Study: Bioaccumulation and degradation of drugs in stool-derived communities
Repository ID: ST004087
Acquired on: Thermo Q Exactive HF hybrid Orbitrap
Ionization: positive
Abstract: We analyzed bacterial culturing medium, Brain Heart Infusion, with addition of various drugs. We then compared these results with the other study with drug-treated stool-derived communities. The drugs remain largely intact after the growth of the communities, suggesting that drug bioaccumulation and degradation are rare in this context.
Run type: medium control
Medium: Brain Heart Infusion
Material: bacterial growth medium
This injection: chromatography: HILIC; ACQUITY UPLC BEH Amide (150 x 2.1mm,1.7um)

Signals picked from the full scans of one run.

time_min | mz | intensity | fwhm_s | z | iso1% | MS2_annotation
1.71 | 137.0458 | 3.9e7 | 3 | 1 | 6 |
1.71 | 118.1228 | 1.3e7 | 2 | 1 | 6 |
1.71 | 95.0688 | 1.1e7 | 2 | - | - |
1.71 | 245.1496 | 8.2e6 | 3 | 1 | 13 | C11H20N2O4 [M+H]+
1.72 | 286.1033 | 9.2e6 | 2 | 1 | 12 |
1.72 | 133.0608 | 6.4e6 | 2 | 1 | 4 |
1.72 | 336.1441 | 5.5e6 | 3 | 1 | 18 | C17H22NO6+
1.72 | 154.0611 | 4.9e6 | 2 | - | - | C6H8N3O2+
1.72 | 115.0504 | 4.1e6 | 5 | - | - |
1.73 | 196.0605 | 1.1e7 | 4 | - | - | C9H10NO4+
1.73 | 121.0286 | 9.0e6 | 4 | 1 | 8 |
1.73 | 226.1185 | 4.9e6 | 2 | - | - | C10H16N3O3+
1.73 | 268.1039 | 3.6e6 | 2 | - | - | Adenosine, C10H13N5O4 [M+H]+
1.73 | 445.0329 | 2.9e6 | 4 | - | - |
1.73 | 260.1857 | 2.9e6 | 4 | 1 | 16 |
1.73 | 60.0449 | 6.2e6 | 10 | 1 | 4 |
1.73 | 110.0203 | 4.1e6 | 12 | - | - |
1.73 | 296.1492 | 2.8e6 | 2 | 1 | 13 |
1.74 | 124.0758 | 1.2e8 | 2 | 1 | 8 | C7H10NO+
1.74 | 98.5123 | 2.7e6 | 21 | - | - |
1.75 | 114.0663 | 4.2e9 | 2 | - | - |
1.75 | 136.0757 | 7.1e6 | 3 | - | - | C8H10NO+
1.75 | 128.0820 | 5.8e6 | 3 | - | - |
1.75 | 476.0976 | 2.7e6 | 5 | - | - |
1.75 | 83.0608 | 2.6e6 | 6 | - | - |
1.75 | 113.7255 | 5.7e6 | 4 | - | - |
1.76 | 589.1565 | 8.5e6 | 4 | - | - |
1.77 | 227.1250 | 1.8e9 | 3 | 1 | 9 |
1.77 | 115.0698 | 2.6e8 | 3 | 1 | 2 |
1.77 | 116.0706 | 1.2e7 | 3 | - | - |
1.77 | 114.4087 | 6.0e6 | 4 | - | - |
1.77 | 115.0634 | 6.2e7 | 2 | 1 | 6 |
1.77 | 228.1222 | 3.5e7 | 3 | - | - |
1.77 | 114.0448 | 3.3e7 | 2 | - | - |
1.77 | 114.0709 | 3.3e7 | 4 | - | - |
1.77 | 114.0700 | 2.9e7 | 4 | - | - |
1.78 | 115.0697 | 2.2e8 | 4 | 1 | 2 |
1.78 | 114.0892 | 2.9e7 | 2 | - | - |
1.78 | 440.1086 | 8.8e6 | 4 | - | - |
1.78 | 90.0916 | 5.6e6 | 3 | - | - | C4H12NO+
1.78 | 327.0497 | 5.5e6 | 5 | - | - |
1.79 | 199.1553 | 8.4e6 | 2 | - | - |
1.79 | 255.1454 | 5.2e6 | 4 | - | - |
1.79 | 255.0174 | 4.2e6 | 4 | - | - |
1.79 | 249.1070 | 3.8e6 | 4 | - | - |
1.79 | 86.0968 | 6.5e7 | 2 | 1 | 6 |
1.79 | 102.0916 | 2.2e7 | 2 | 1 | 5 | C5H12NO+
1.79 | 84.0812 | 3.7e6 | 13 | - | - |
1.79 | 116.1435 | 2.8e6 | 15 | - | - |
1.80 | 114.0720 | 1.8e7 | 5 | - | - |
1.80 | 172.1193 | 1.3e7 | 4 | - | - | C6H14N5O+
1.80 | 272.1855 | 6.3e6 | 2 | - | - | CAR 7:1, C14H25NO4 [M+H]+
1.80 | 142.0863 | 5.8e6 | 6 | - | - | C7H12NO2+
1.81 | 102.1280 | 1.7e7 | 8 | - | - | C6H16N+
1.81 | 292.1576 | 5.3e6 | 2 | - | - |
1.81 | 180.1018 | 4.0e6 | 5 | - | - | C10H14NO2+
1.81 | 430.0797 | 3.8e6 | 3 | - | - |
1.81 | 226.1184 | 3.2e6 | 2 | - | - |
1.81 | 127.0868 | 2.9e6 | 2 | - | - |
1.81 | 114.0913 | 1.1e8 | 2 | 1 | 7 |
1.82 | 246.1700 | 5.0e7 | 2 | 1 | 13 |
1.82 | 371.1674 | 1.4e7 | 2 | 1 | 16 |
1.82 | 227.1753 | 4.0e6 | 2 | - | - |
1.82 | 112.0509 | 3.2e6 | 3 | - | - |
1.82 | 258.1085 | 2.9e6 | 3 | - | - |
1.83 | 104.1073 | 2.4e8 | 2 | 1 | 0 | C5H14NO [M]+
1.83 | 113.1638 | 4.2e7 | 3 | 1 | 4 |
1.83 | 115.0700 | 3.4e7 | 2 | - | - |
1.83 | 105.1106 | 1.4e7 | 2 | - | - |
1.83 | 167.0928 | 1.3e7 | 2 | 1 | 8 | C7H11N4O+
1.83 | 112.0872 | 9.7e6 | 2 | 1 | 5 |
1.83 | 88.1125 | 8.5e6 | 4 | - | - |
1.84 | 72.0812 | 6.2e7 | 1 | 1 | 4 |
1.85 | 116.1072 | 2.9e7 | 2 | 1 | 6 | C6H14NO+
1.85 | 182.9852 | 2.0e7 | 21 | - | - |
1.85 | 73.0846 | 6.2e6 | 2 | - | - |
1.85 | 185.1397 | 2.7e6 | 2 | - | - |
1.86 | 61.0402 | 6.6e6 | 2 | - | - |
1.87 | 88.1125 | 1.0e7 | 2 | 1 | 6 |
1.87 | 141.9586 | 5.0e6 | 21 | 1 | 4 |
1.87 | 226.1437 | 3.9e6 | 2 | 1 | 12 | C12H20NO3+
1.87 | 124.0871 | 1.3e7 | 10 | 1 | 6 | C6H10N3+
1.87 | 314.1808 | 3.0e6 | 4 | 1 | 12 |
1.88 | 124.0758 | 7.9e6 | 3 | 1 | 7 |
1.88 | 266.1387 | 7.4e6 | 3 | 1 | 15 | C14H20NO4+
1.89 | 244.1544 | 1.8e7 | 2 | 1 | 13 | CAR 5:1, C12H22NO4 [M]+
1.89 | 211.1190 | 3.1e6 | 2 | 1 | 10 | C9H15N4O2+
1.89 | 220.1366 | 3.1e6 | 2 | 1 | 11 |
1.89 | 60.0449 | 4.3e6 | 5 | - | - |
1.89 | 226.0823 | 3.7e6 | 2 | 1 | 12 | C9H12N3O4+
1.89 | 339.1411 | 3.6e6 | 2 | 1 | 15 |
1.90 | 166.0724 | 1.0e8 | 2 | 1 | 6 |
1.90 | 279.1313 | 1.4e7 | 2 | 1 | 10 |
1.90 | 331.1375 | 3.2e6 | 2 | - | - |
1.90 | 337.1758 | 2.9e6 | 2 | 1 | 20 |
1.91 | 319.1653 | 7.5e6 | 2 | 1 | 20 |
1.91 | 302.1961 | 4.4e6 | 3 | 1 | 21 | C15H28NO5+
1.91 | 290.1599 | 3.5e6 | 2 | 1 | 13 |
1.91 | 76.0760 | 1.1e7 | 2 | - | - |
1.91 | 138.0914 | 6.8e6 | 3 | 1 | 8 | C8H12NO+
1.91 | 430.1835 | 4.7e6 | 2 | 1 | 20 |
1.91 | 270.1336 | 3.4e6 | 2 | 1 | 17 |
1.91 | 330.2276 | 2.9e6 | 2 | 1 | 20 |
1.92 | 265.1183 | 2.0e8 | 2 | 1 | 14 |
1.92 | 85.1326 | 4.4e7 | 3 | 1 | 3 |
1.92 | 378.1773 | 2.1e7 | 2 | 1 | 19 |
1.92 | 130.0500 | 8.7e6 | 3 | 1 | 5 |
1.92 | 271.0925 | 8.1e6 | 2 | 1 | 12 |
1.92 | 143.1179 | 4.1e6 | 3 | 1 | 8 |
1.92 | 240.1455 | 3.7e6 | 2 | 1 | 13 |
1.92 | 551.2114 | 2.9e6 | 2 | 1 | 27 |
1.92 | 196.0969 | 2.7e6 | 2 | - | - |
1.93 | 232.1544 | 1.0e8 | 2 | 1 | 11 | C11H22NO4+
1.93 | 199.0826 | 1.9e7 | 2 | 1 | 8 | C7H11N4O3+
1.93 | 312.1302 | 1.3e7 | 2 | 1 | 12 | N2,N2-Dimethylguanosine, C12H17N5O5 [M+H]+
1.93 | 323.1714 | 1.3e7 | 3 | 1 | 17 |
1.93 | 181.0720 | 7.9e6 | 3 | - | - |
1.93 | 287.1003 | 5.7e6 | 3 | 1 | 14 |
1.93 | 77.0795 | 1.4e7 | 2 | 1 | 7 |
1.93 | 310.1761 | 8.9e6 | 2 | 1 | 17 | C15H24N3O4+
1.93 | 194.1850 | 7.7e6 | 2 | - | - |
1.93 | 219.1128 | 7.3e6 | 2 | 1 | 12 | C12H15N2O2+
1.93 | 102.1280 | 5.2e6 | 3 | - | - | C6H16N+
1.94 | 110.0603 | 5.2e8 | 2 | 1 | 0 | C6H8NO+
1.94 | 76.0761 | 4.4e8 | 2 | 1 | 3 |
1.94 | 151.1441 | 3.1e8 | 2 | 1 | 7 | C6H19N2O2+
1.94 | 185.1285 | 1.1e8 | 2 | 1 | 10 | C9H17N2O2+
1.94 | 111.0636 | 3.5e7 | 2 | 1 | 3 |
1.94 | 160.2007 | 3.0e7 | 2 | 1 | 4 |
1.95 | 121.0650 | 5.0e6 | 2 | 1 | 9 | C8H9O+
1.95 | 154.0863 | 3.1e6 | 5 | - | - | C8H12NO2+
1.95 | 132.1020 | 3.0e6 | 2 | - | - | C6H14NO2+
1.95 | 76.0762 | 3.6e8 | 2 | 1 | 4 |
1.95 | 247.1442 | 1.6e7 | 2 | 1 | 14 | Hypaphorine, C14H19N2O2 [M]+
1.95 | 305.1972 | 2.9e6 | 2 | 1 | 18 |
1.97 | 304.2119 | 1.2e7 | 2 | 1 | 14 | CAR 8:0;O, C15H29NO5 [M+H]+
1.97 | 124.0871 | 8.4e6 | 4 | - | - | C6H10N3+
1.97 | 168.1132 | 5.1e6 | 2 | - | - | C8H14N3O+
1.97 | 114.0664 | 4.6e7 | 3 | - | - |
1.97 | 84.0560 | 1.5e7 | 2 | 1 | 3 |
1.98 | 74.0718 | 9.9e6 | 2 | - | - |
1.98 | 61.0402 | 5.8e6 | 11 | - | - |
1.99 | 298.1147 | 1.2e7 | 2 | 1 | 12 |
1.99 | 90.0917 | 4.2e6 | 2 | - | - |
1.99 | 263.1027 | 3.3e6 | 4 | 1 | 14 | C13H15N2O4+
1.99 | 60.0449 | 3.2e6 | 15 | - | - |
2.00 | 112.0395 | 5.1e7 | 2 | 1 | 5 | C5H6NO2+
2.00 | 340.1757 | 7.9e6 | 2 | 1 | 20 | C17H26NO6+
2.00 | 201.1598 | 7.4e6 | 2 | 1 | 13 | C10H21N2O2+
2.00 | 307.1223 | 2.6e6 | 2 | 1 | 16 | C14H19N4O2S+
2.01 | 114.0664 | 3.9e7 | 7 | - | - | C4H8N3O+
2.01 | 100.0509 | 3.1e7 | 2 | 1 | 3 |
2.01 | 200.0918 | 3.7e6 | 2 | 1 | 10 | C9H14NO4+
2.01 | 253.1282 | 2.8e6 | 3 | 1 | 9 |
2.01 | 242.1136 | 5.3e6 | 2 | - | - | C10H16N3O4+
2.01 | 270.1548 | 4.8e6 | 3 | 1 | 10 |
2.01 | 127.1231 | 3.0e6 | 2 | 1 | 9 | C7H15N2+
2.03 | 256.1180 | 5.1e7 | 2 | 1 | 12 | C12H18NO5+
2.03 | 130.0612 | 1.4e7 | 2 | 1 | 4 | C4H8N3O2+
2.03 | 112.0507 | 7.3e6 | 1 | 1 | 7 |
2.03 | 192.1053 | 4.9e6 | 2 | 1 | 8 | C8H18NO2S+
2.03 | 310.1649 | 1.5e7 | 2 | 1 | 17 | C16H24NO5+
2.03 | 140.0706 | 5.0e6 | 2 | 1 | 9 | C7H10NO2+
2.03 | 100.0760 | 2.6e6 | 4 | 1 | 6 |
2.05 | 174.1237 | 3.1e7 | 5 | 1 | 7 | C7H16N3O2+
2.05 | 74.0605 | 3.7e6 | 2 | - | - |
2.05 | 288.1230 | 3.7e6 | 2 | 1 | 17 | C16H18NO4+
2.07 | 220.1193 | 2.4e7 | 3 | 1 | 11 |
2.07 | 199.1077 | 5.7e6 | 2 | 1 | 10 | C9H15N2O3+
2.07 | 124.0871 | 4.7e6 | 6 | - | - | C6H10N3+
2.07 | 116.1072 | 3.0e6 | 3 | 1 | 5 | C6H14NO+
2.08 | 126.0663 | 2.4e7 | 2 | 1 | 5 | C5H8N3O+
2.08 | 143.1179 | 9.8e6 | 6 | 1 | 7 | C7H15N2O+
2.08 | 159.1492 | 9.4e6 | 2 | 1 | 8 | C3:0 Cadaverine, C8H18N2O [M+H]+
2.08 | 102.1280 | 4.0e6 | 3 | - | - | C6H16N+
2.08 | 214.1437 | 4.0e6 | 2 | 1 | 12 |
2.09 | 106.0865 | 1.3e8 | 2 | 1 | 5 | C4H12NO2+
2.09 | 140.0706 | 1.9e7 | 2 | 1 | 7 | C7H10NO2+
2.09 | 354.1548 | 1.4e7 | 2 | 1 | 20 | C17H24NO7+
2.09 | 113.0712 | 3.0e6 | 2 | 1 | 4 | C5H9N2O+
2.09 | 76.0762 | 2.8e6 | 4 | - | - |
2.10 | 180.1019 | 1.1e7 | 3 | 1 | 10 | C10H14NO2+
2.10 | 133.0431 | 8.7e6 | 2 | 1 | 4 | C4H9N2OS+
2.11 | 218.1387 | 2.1e7 | 2 | 1 | 10 |
2.11 | 296.1493 | 1.7e7 | 3 | 1 | 16 | C15H22NO5+
2.12 | 190.0499 | 7.2e6 | 2 | 1 | 10 |
2.12 | 118.0865 | 3.1e6 | 3 | 1 | 5 | C5H12NO2+
2.12 | 154.0975 | 3.0e6 | 2 | - | - | N-Acetylhistamine, C7H11N3O [M+H]+
2.13 | 235.1190 | 1.3e7 | 2 | 1 | 12 | Cyclo(his-pro), C11H14N4O2 [M+H]+
2.13 | 150.0775 | 5.6e6 | 2 | 1 | 6 |
2.13 | 61.0402 | 4.2e6 | 8 | - | - |
2.14 | 160.1332 | 5.5e7 | 3 | 1 | 9 | C8H18NO2+
2.14 | 177.0659 | 3.9e6 | 2 | 1 | 11 | C9H9N2O2+
2.15 | 137.0709 | 5.4e8 | 2 | 1 | 8 | 1-Methylnicotinamide, C7H9N2O [M]+
2.15 | 60.0562 | 1.7e7 | 2 | 1 | 2 |
2.15 | 140.0898 | 7.3e6 | 2 | 1 | 6 |
2.15 | 138.0681 | 4.0e6 | 2 | 1 | 8 |
2.16 | 166.0863 | 3.4e6 | 2 | 1 | 10 | C9H12NO2+
2.17 | 326.1460 | 1.0e7 | 2 | 1 | 12 |
2.17 | 276.1806 | 3.6e6 | 2 | 1 | 13 | CAR 6:0;O, C13H25NO5 [M+H]+
2.17 | 146.1176 | 3.3e6 | 5 | 1 | 8 | C7H16NO2+
2.17 | 182.0812 | 2.8e6 | 3 | 1 | 10 |
2.18 | 224.1281 | 1.5e7 | 2 | 1 | 13 |
2.19 | 114.0664 | 1.9e7 | 4 | - | - |
2.19 | 124.0871 | 2.8e6 | 9 | - | - | C6H10N3+
2.20 | 260.1493 | 1.2e7 | 2 | 1 | 13 | CAR 5:1;O, C12H21NO5 [M+H]+
2.20 | 302.1962 | 3.5e6 | 2 | 1 | 17 | CAR 8:1;O, C15H27NO5 [M+H]+
2.20 | 212.0918 | 3.2e6 | 2 | 1 | 11 | C10H14NO4+
2.21 | 104.0821 | 4.8e7 | 2 | 1 | 3 | C3H10N3O+
2.21 | 145.1335 | 5.8e6 | 2 | 1 | 7 |
2.21 | 209.1020 | 4.2e6 | 3 | 1 | 10 |
2.21 | 206.0448 | 3.6e6 | 2 | 1 | 10 | xanthurenic acid, C10H7NO4 [M+H]+
2.21 | 200.0553 | 3.1e6 | 2 | 1 | 10 | C8H10NO5+
2.21 | 115.0868 | 2.8e6 | 2 | - | - |
2.21 | 152.0567 | 2.8e6 | 3 | - | - | C5H6N5O+
2.21 | 298.1146 | 2.7e6 | 2 | 1 | 12 |
2.22 | 369.1293 | 9.6e6 | 2 | 1 | 17 | C16H21N2O8+
2.22 | 144.1019 | 7.1e6 | 3 | 1 | 8 | C7H14NO2+
2.25 | 713.0671 | 3.1e6 | 3 | 1 | 12 |
2.25 | 711.0700 | 2.6e6 | 3 | 1 | 11 |
2.26 | 246.1085 | 2.6e6 | 3 | 1 | 10 | C9H16N3O5+
2.27 | 160.1081 | 1.6e7 | 3 | 1 | 6 | C6H14N3O2+
2.27 | 318.1911 | 4.7e6 | 3 | 1 | 18 |
2.27 | 288.1078 | 3.7e6 | 3 | 1 | 14 | C12H18NO7+
2.27 | 254.1612 | 3.2e6 | 2 | 1 | 10 |
2.27 | 154.0611 | 6.7e6 | 2 | 1 | 5 |
2.27 | 362.1810 | 6.5e6 | 2 | 1 | 17 | C16H28NO8+
2.27 | 341.1708 | 3.5e6 | 2 | 1 | 16 |
2.27 | 84.9116 | 3.4e6 | 2 | - | - |
2.28 | 129.1023 | 1.1e7 | 2 | 1 | 6 |
2.28 | 273.0484 | 7.2e6 | 1 | - | - |
2.28 | 330.1911 | 3.6e6 | 2 | 1 | 19 | CAR 9:2;O2, C16H27NO6 [M+H]+
2.28 | 159.1128 | 2.6e6 | 2 | 1 | 8 |
2.30 | 210.1286 | 4.5e6 | 2 | 1 | 12 |
2.30 | 205.0972 | 4.4e6 | 2 | 1 | 13 | Tryptophan, C11H12N2O2 [M+H]+
2.30 | 112.8959 | 3.3e6 | 2 | - | - |
2.30 | 166.0863 | 7.2e6 | 2 | 1 | 9 | C9H12NO2+
2.32 | 131.1180 | 2.2e7 | 2 | 1 | 6 | N-acetylputrescine, C6H14N2O [M+H]+
2.32 | 114.0915 | 5.3e6 | 3 | 1 | 6 | C6H12NO+
2.32 | 201.0888 | 2.9e6 | 3 | 1 | 7 |
2.32 | 122.9246 | 4.3e7 | 2 | 1 | 1 |
2.32 | 265.1118 | 1.7e7 | 2 | 1 | 11 | Thiamine, C12H17N4OS [M]+
2.32 | 290.8472 | 1.2e7 | 2 | 1 | 4 |
2.32 | 206.8859 | 9.3e6 | 2 | 1 | 2 |
2.37 | 228.0866 | 6.8e6 | 2 | 1 | 11 | C10H14NO5+
2.37 | 202.1186 | 2.4e7 | 4 | 1 | 8 | C8H16N3O3+
2.37 | 132.1020 | 2.0e7 | 2 | 1 | 6 | C6H14NO2+
2.37 | 182.0578 | 1.2e7 | 2 | 1 | 7 |
2.38 | 144.1018 | 3.8e8 | 2 | 1 | 8 |
2.38 | 258.1085 | 4.0e6 | 2 | 1 | 10 |
2.38 | 202.1550 | 3.3e6 | 2 | 1 | 10 |
2.39 | 204.1230 | 2.0e8 | 2 | 1 | 10 | Acetylcarnitine, C9H17NO4 [M+H]+
2.39 | 207.1419 | 2.2e7 | 2 | 1 | 9 |
2.40 | 262.1650 | 1.3e7 | 2 | 1 | 12 | CAR 5:0;O, C12H23NO5 [M+H]+
2.40 | 156.0422 | 9.9e6 | 2 | 1 | 5 |
2.40 | 175.0714 | 5.7e6 | 2 | 1 | 7 | C6H11N2O4+
2.40 | 260.0531 | 3.1e6 | 3 | 1 | 8 |
2.41 | 118.0864 | 3.4e8 | 2 | 1 | 5 |
2.41 | 132.1020 | 1.0e7 | 2 | - | - | C6H14NO2+
2.41 | 130.0864 | 3.5e6 | 2 | - | - |
2.42 | 62.0606 | 3.0e7 | 2 | 1 | 3 |
2.42 | 115.0868 | 1.5e7 | 2 | 1 | 5 | C5H11N2O+
2.42 | 114.0664 | 6.6e6 | 7 | 1 | 5 |
2.42 | 203.0316 | 5.1e6 | 2 | 1 | 6 |
2.42 | 98.0967 | 2.8e6 | 2 | - | - |
2.43 | 230.1248 | 1.0e7 | 2 | 1 | 7 | C8H16N5O3+
2.43 | 164.0740 | 3.8e6 | 2 | 1 | 13 | C6H14NO2S+
2.44 | 229.1546 | 2.3e8 | 2 | 1 | 12 | C11H21N2O3+
2.44 | 147.0474 | 3.1e6 | 2 | - | - |
2.45 | 282.1197 | 6.9e7 | 2 | 1 | 10 |
2.45 | 158.1086 | 2.5e7 | 2 | - | - |
2.45 | 126.1028 | 4.2e6 | 2 | - | - | C6H12N3+
2.45 | 150.0773 | 2.9e6 | 2 | - | - |
2.45 | 141.0821 | 2.9e6 | 2 | - | - |
2.46 | 217.1183 | 2.7e6 | 3 | - | - |
2.47 | 419.1675 | 4.8e6 | 2 | - | - |
2.47 | 138.0549 | 4.0e9 | 3 | 1 | 8 | C7H8NO2+
2.47 | 275.1026 | 8.6e7 | 2 | 1 | 15 | C14H15N2O4+
2.47 | 176.0108 | 1.1e7 | 2 | - | - |
2.47 | 196.1081 | 7.6e6 | 2 | 1 | 11 |
2.47 | 93.0578 | 5.3e6 | 2 | - | - |
2.47 | 313.0584 | 3.5e6 | 2 | - | - | C14H14KN2O4+
2.48 | 139.0520 | 1.5e7 | 2 | - | - |
2.48 | 94.0654 | 4.6e6 | 3 | - | - |
2.48 | 138.5105 | 4.1e6 | 2 | - | - |
2.48 | 137.6014 | 4.0e6 | 2 | - | - |
2.48 | 297.0846 | 2.9e6 | 2 | - | - | C14H14N2NaO4+
2.50 | 141.0659 | 1.5e7 | 2 | 1 | 7 |
2.50 | 283.1401 | 9.8e6 | 2 | 1 | 12 | C12H19N4O4+
2.50 | 74.0969 | 9.5e6 | 9 | 1 | 5 |
2.50 | 123.0555 | 3.0e6 | 2 | - | - |
2.51 | 146.0924 | 1.4e8 | 2 | 1 | 6 | 4-guanidinobutanoic acid, C5H11N3O2 [M+H]+
2.51 | 248.1493 | 3.6e6 | 2 | - | - | CAR 4:0;O, C11H21NO5 [M+H]+
2.51 | 196.0969 | 3.3e6 | 2 | - | - | C10H14NO3+
2.53 | 160.0369 | 2.1e7 | 3 | 1 | 7 | C7H7NNaO2+
2.53 | 64.0163 | 7.2e6 | 2 | - | - |
2.53 | 498.9013 | 3.0e6 | 3 | - | - |
2.54 | 362.9262 | 5.8e6 | 3 | 1 | 6 |
2.54 | 430.9137 | 4.8e6 | 3 | - | - |
2.54 | 294.9389 | 4.2e6 | 4 | 1 | 7 |
2.55 | 226.9514 | 2.3e7 | 3 | 1 | 4 |
2.55 | 90.9770 | 2.1e7 | 2 | - | - |
2.55 | 158.9641 | 7.3e6 | 3 | - | - |
2.55 | 160.0968 | 1.1e7 | 4 | 1 | 7 |
2.55 | 64.0163 | 9.7e6 | 2 | 1 | 3 |
2.55 | 126.1366 | 4.2e6 | 4 | 1 | 6 |
2.55 | 182.0788 | 3.4e6 | 2 | 1 | 15 |
2.55 | 185.1148 | 2.9e6 | 5 | 1 | 9 |
2.56 | 146.1175 | 1.7e7 | 3 | 1 | 7 | C7H16NO2+
2.57 | 251.1366 | 3.8e6 | 3 | 1 | 11 | C11H20N2NaO3+
2.57 | 162.1124 | 4.5e8 | 3 | 1 | 8 | C7H16NO3+
2.57 | 229.1546 | 1.9e8 | 3 | 1 | 11 | C11H21N2O3+
2.57 | 146.0812 | 1.1e8 | 3 | 1 | 6 | C6H12NO3+
2.57 | 165.1313 | 4.4e7 | 3 | 1 | 6 |
2.57 | 203.1391 | 2.6e7 | 3 | 1 | 10 | C9H19N2O3+
2.57 | 276.1442 | 1.6e7 | 3 | 1 | 14 |
2.57 | 184.0944 | 1.5e7 | 2 | 1 | 7 |
2.57 | 205.0683 | 9.9e6 | 3 | 1 | 5 |
2.57 | 218.0811 | 8.3e6 | 3 | 1 | 15 | C12H12NO3+
2.57 | 168.0629 | 6.7e6 | 3 | 1 | 7 |
2.57 | 182.0813 | 5.7e6 | 3 | 1 | 9 |
2.57 | 100.0760 | 4.8e6 | 3 | 1 | 6 | C5H10NO+
2.57 | 290.1597 | 4.3e6 | 3 | 1 | 11 | C13H24NO6+
2.57 | 190.0449 | 3.1e6 | 2 | - | - |
2.57 | 188.1029 | 2.7e6 | 4 | - | - |
2.58 | 241.1546 | 2.2e7 | 3 | 1 | 13 | C12H21N2O3+
2.58 | 104.0709 | 1.5e7 | 2 | 1 | 4 |
2.58 | 74.0969 | 8.6e6 | 2 | - | - |
2.58 | 126.0221 | 6.7e6 | 3 | - | - | C2H8NO3S+
2.58 | 215.1390 | 5.0e6 | 5 | 1 | 15 | C10H19N2O3+
2.58 | 262.1285 | 4.7e6 | 2 | 1 | 9 | CAR 4:1;O2, C11H19NO6 [M+H]+
2.59 | 143.0815 | 3.2e7 | 2 | 1 | 7 |
2.59 | 144.1019 | 2.0e7 | 2 | 1 | 7 | C7H14NO2+
2.59 | 217.1547 | 8.7e6 | 2 | 1 | 8 |
2.59 | 216.0844 | 5.8e6 | 3 | 1 | 7 |
2.60 | 194.1023 | 3.1e6 | 4 | - | - | C7H16NO5+
2.61 | 277.0895 | 2.5e7 | 2 | 1 | 9 |
2.61 | 212.1030 | 7.8e6 | 2 | 1 | 8 |
2.61 | 230.0999 | 2.6e6 | 2 | 1 | 7 | C8H17NNaO5+
2.61 | 141.0658 | 1.6e8 | 2 | 1 | 6 |
2.61 | 293.0633 | 2.9e6 | 2 | 1 | 11 |
2.61 | 114.0916 | 2.8e6 | 15 | - | - | C6H12NO+
2.63 | 132.0657 | 4.3e6 | 3 | 1 | 5 |
2.64 | 127.0503 | 4.4e7 | 2 | 1 | 5 |
2.64 | 272.0765 | 4.1e6 | 2 | 1 | 10 |
2.64 | 114.0664 | 4.2e6 | 9 | 1 | 5 |
2.64 | 213.1234 | 3.1e6 | 2 | 1 | 11 |
2.64 | 150.0761 | 3.0e6 | 2 | 1 | 6 | C5H12NO4+
2.64 | 164.0918 | 3.0e6 | 4 | - | - |
2.66 | 132.0768 | 1.0e8 | 2 | 1 | 0 |
2.66 | 224.1129 | 6.2e6 | 3 | - | - | C8H18NO6+
2.66 | 217.1295 | 7.8e7 | 3 | 1 | 8 |
2.66 | 189.1234 | 1.4e7 | 3 | 1 | 10 |
2.66 | 133.0802 | 4.7e6 | 2 | 1 | 14 |
2.67 | 93.0741 | 2.3e7 | 2 | 1 | 4 |
2.67 | 176.1030 | 2.3e7 | 3 | 1 | 6 |
2.67 | 90.0553 | 1.6e7 | 3 | 1 | 3 |
2.67 | 212.1030 | 9.5e6 | 2 | 1 | 9 |
2.68 | 171.0764 | 7.4e7 | 3 | 1 | 7 |
2.68 | 198.0873 | 3.9e7 | 2 | 1 | 8 |
2.68 | 259.0925 | 2.2e7 | 2 | 1 | 10 |
2.68 | 247.0925 | 1.9e7 | 2 | 1 | 9 |
2.69 | 118.0613 | 1.5e8 | 2 | 1 | 4 | C3H8N3O2+
2.70 | 83.0608 | 8.2e6 | 3 | 1 | 5 |
2.70 | 129.0659 | 2.8e8 | 2 | 1 | 0 | C5H9N2O2+
2.70 | 130.0693 | 1.5e7 | 2 | 1 | 2 |
2.70 | 262.1286 | 8.2e6 | 2 | 1 | 13 | CAR 4:1;O2, C11H19NO6 [M+H]+
2.71 | 157.0608 | 6.0e6 | 2 | - | - | C6H9N2O3+
2.72 | 83.0608 | 9.5e6 | 2 | 1 | 5 |
2.72 | 120.0657 | 7.2e6 | 3 | 1 | 4 | C4H10NO3+
2.72 | 173.0921 | 3.5e6 | 3 | 1 | 7 |
2.73 | 157.0608 | 4.2e7 | 2 | 1 | 7 | C6H9N2O3+
2.73 | 164.0918 | 6.6e6 | 2 | 1 | 5 |
2.73 | 112.0871 | 4.0e6 | 2 | 1 | 7 | Histamine, C5H9N3 [M+H]+
2.73 | 114.0664 | 3.6e6 | 11 | - | - |
2.73 | 300.1077 | 3.5e6 | 2 | 1 | 16 | C13H18NO7+
2.74 | 269.1244 | 1.1e8 | 2 | 1 | 12 | N-Acetyl-L-carnosine, C11H16N4O4 [M+H]+
2.74 | 224.1129 | 1.1e7 | 4 | 1 | 11 | C8H18NO6+
2.74 | 291.1063 | 4.4e6 | 2 | 1 | 10 | C11H16N4NaO4+
2.74 | 283.1400 | 3.0e6 | 2 | 1 | 13 | C12H19N4O4+
2.75 | 76.0398 | 1.0e7 | 3 | 1 | 3 |
2.75 | 162.0761 | 6.8e6 | 2 | 1 | 5 |
2.76 | 365.1055 | 2.5e7 | 3 | 1 | 13 |
2.76 | 360.1501 | 1.2e7 | 2 | 1 | 14 |
2.76 | 175.0713 | 3.8e6 | 2 | 1 | 6 |
2.76 | 381.0794 | 2.7e6 | 3 | 1 | 11 |
2.77 | 191.1026 | 3.0e6 | 2 | 1 | 8 |
2.78 | 74.0969 | 4.8e6 | 5 | - | - |
2.78 | 302.0871 | 1.1e7 | 3 | 1 | 13 | C12H16NO8+
2.78 | 264.1191 | 7.6e6 | 3 | 1 | 10 |
2.79 | 238.1550 | 2.2e7 | 2 | 1 | 12 | C12H20N3O2+
2.79 | 248.1129 | 6.5e6 | 2 | 1 | 11 | Malonylcarnitine, C10H17NO6 [M+H]+
2.80 | 147.0764 | 9.2e7 | 2 | 1 | 6 | C5H11N2O3+
2.80 | 130.0500 | 3.9e7 | 2 | 1 | 5 |
2.80 | 198.1238 | 1.7e7 | 2 | 1 | 10 | C9H16N3O2+
2.80 | 190.1186 | 8.3e6 | 2 | 1 | 7 |
2.80 | 258.1102 | 7.5e6 | 2 | 1 | 9 | C8H21NO6P+
2.80 | 169.0581 | 5.7e6 | 2 | 1 | 5 |
2.80 | 84.0448 | 5.0e6 | 2 | 1 | 5 |
2.81 | 109.0690 | 8.2e6 | 2 | - | - |
